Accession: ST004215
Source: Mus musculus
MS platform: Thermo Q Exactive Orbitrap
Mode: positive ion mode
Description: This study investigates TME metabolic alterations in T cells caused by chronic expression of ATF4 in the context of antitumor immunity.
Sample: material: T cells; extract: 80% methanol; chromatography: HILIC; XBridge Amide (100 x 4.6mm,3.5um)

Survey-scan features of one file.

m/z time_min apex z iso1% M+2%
154.0263 8.90 4.9e4 - - -
178.0064 8.90 4.3e4 - - -
142.0862 8.90 3.2e4 - - -
216.0006 8.90 3.0e4 - - -
233.9667 8.90 2.9e4 - - -
255.0648 8.90 2.2e4 - - -
231.2177 8.90 2.1e4 - - -
132.0972 8.93 3.7e5 - - -
189.1344 8.93 3.3e5 - - -
127.0501 8.93 2.3e5 - - -
118.1225 8.93 2.1e5 - - -
243.1700 8.93 1.8e5 - - -
431.3870 8.93 5.6e4 - - -
158.0923 8.93 4.4e4 - - -
152.0472 8.93 3.8e4 - - -
301.2115 8.93 3.8e4 - - -
287.1959 8.93 3.6e4 - - -
226.1910 8.93 3.4e4 - - -
160.1330 8.93 3.0e4 - - -
249.9406 8.93 2.9e4 - - -
190.1265 8.93 2.7e4 - - -
160.1077 8.93 2.6e4 - - -
186.0871 8.93 2.3e4 - - -
273.1804 8.93 2.2e4 - - -
191.0812 8.93 2.0e4 - - -
112.8956 8.96 2.4e5 - - -
132.1131 8.96 6.5e4 - - -
299.1960 8.96 4.7e4 - - -
174.1487 8.96 4.6e4 - - -
285.0130 8.96 3.7e4 - - -
285.1804 8.96 3.6e4 - - -
269.0392 8.96 3.3e4 - - -
261.1442 8.96 2.9e4 - - -
201.0867 8.96 2.9e4 - - -
201.1726 8.96 2.6e4 - - -
298.0961 8.96 2.6e4 - - -
184.1807 8.96 2.4e4 - - -
272.1501 8.96 2.3e4 - - -
123.0791 8.96 2.0e4 - - -
328.2223 8.96 2.0e4 - - -
